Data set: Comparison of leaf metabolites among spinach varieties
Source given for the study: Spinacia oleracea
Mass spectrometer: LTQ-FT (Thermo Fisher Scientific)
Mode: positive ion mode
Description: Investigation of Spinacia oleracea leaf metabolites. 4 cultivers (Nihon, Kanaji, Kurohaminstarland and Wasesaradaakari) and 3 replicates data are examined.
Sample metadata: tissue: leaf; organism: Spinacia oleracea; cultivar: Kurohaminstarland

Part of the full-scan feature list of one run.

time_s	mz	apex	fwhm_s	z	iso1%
1452	380.032	6.4e4	38	-	-
1455	376.038	2.7e5	12	-	-
1467	523.107	5.3e6	15	1	26
1467	378.035	2.2e5	20	-	-
1467	261.554	1.5e5	13	2	28
1467	1045.152	6.2e4	13	1	43
1468	1045.209	6.7e5	13	1	49
1468	523.115	3.7e5	11	-	-
1468	523.122	1.2e5	15	1	27
1468	261.552	6.6e4	15	2	27
1475	679.297	1.6e5	10	1	31
1490	378.035	2.0e5	12	-	-
1495	679.297	1.5e6	9	1	35
1496	378.035	2.1e5	19	-	-
1496	679.273	1.3e5	9	1	24
1496	380.032	6.8e4	29	-	-
1506	610.283	8.4e4	48	1	22
1506	380.032	6.4e4	40	-	-
1506	523.144	6.2e4	7	1	31
1509	507.113	5.5e5	9	1	25
1515	537.144	7.6e4	10	1	55
1517	537.132	3.5e5	15	1	12
1517	538.135	6.9e4	13	1	14
1519	537.123	5.9e6	13	1	23
1519	1073.240	9.9e5	11	1	55
1519	376.038	3.0e5	91	1	15
1519	268.562	2.2e5	11	-	-
1519	268.566	7.0e4	11	2	49
1519	268.558	5.9e4	11	2	26
1520	1073.178	8.7e4	11	1	52
1522	235.180	1.7e5	103	1	20
1522	268.564	8.4e4	15	2	40
1522	547.144	6.7e4	8	-	-
1528	677.281	1.2e5	10	1	42
1554	765.297	2.6e5	10	1	45
1554	376.038	2.3e5	14	-	-
1558	380.032	6.6e4	20	-	-
1573	376.038	2.8e5	39	1	15
1573	731.465	7.4e4	20	-	-
1573	380.032	6.6e4	74	-	-
1577	665.389	1.0e5	10	-	-
1577	797.431	9.2e4	10	-	-
1583	1282.604	8.2e4	16	1	56
1585	1265.577	4.3e5	16	1	80
1585	1266.078	1.4e5	10	1	37
1585	503.336	9.7e4	17	1	18
1585	1119.519	6.0e4	10	1	47
1588	679.368	1.2e5	19	1	29
1588	811.414	8.5e4	37	1	36
1590	1089.510	6.3e4	8	-	-
1590	224.185	6.0e4	12	-	-
1593	731.297	6.2e4	35	3	94
1596	1133.536	1.2e5	12	1	59
1596	1150.562	7.9e4	10	-	-
1600	665.389	1.5e5	9	-	-
1602	235.181	1.2e5	12	-	-
1604	1367.609	1.1e5	10	1	71
1610	825.390	2.3e5	14	1	50
1610	987.443	1.4e5	14	1	49
1614	839.369	1.3e5	13	1	47
1622	1041.178	5.1e5	13	1	46
1622	521.078	3.4e5	13	1	18
1624	521.092	3.7e6	13	1	22
1624	378.035	2.3e5	60	-	-
1624	260.546	1.2e5	13	2	18
1631	663.373	9.8e4	9	1	33
1631	795.416	7.5e4	9	1	46
1631	974.496	6.2e4	9	1	49
1634	957.469	1.7e5	11	1	44
1634	1120.553	1.1e5	9	1	55
1636	1103.526	1.7e5	11	1	64
1636	811.411	1.6e5	15	1	54
1636	503.336	9.2e4	11	1	27
1642	1235.568	4.2e5	12	1	65
1642	235.181	1.2e5	16	1	25
1642	503.336	8.1e4	10	-	-
1642	1236.069	7.0e4	10	-	-
1642	1252.595	6.1e4	14	1	79
1649	943.490	3.0e5	9	1	51
1649	649.394	1.0e5	9	1	48
1649	811.447	5.6e4	12	-	-
1654	1103.527	2.1e5	11	1	58
1654	679.368	1.9e5	11	1	36
1654	825.426	6.7e4	11	1	45
1656	1120.553	1.2e5	11	1	64
1656	380.032	6.9e4	27	-	-
1665	1307.588	7.4e4	8	1	79
1665	380.032	7.3e4	10	-	-
1669	823.375	5.9e5	13	1	47
1669	985.427	1.2e5	13	1	54
1669	823.336	7.7e4	13	1	46
1671	505.097	6.5e5	8	1	30
1671	376.038	3.2e5	119	1	14
1671	1002.454	1.7e5	13	1	53
1671	663.373	1.1e5	8	1	45
1674	1039.198	8.0e4	6	-	-
1674	714.470	6.9e4	27	-	-
1676	235.181	1.2e5	12	-	-
1677	267.554	7.4e4	11	-	-
1679	535.107	3.0e6	11	1	25
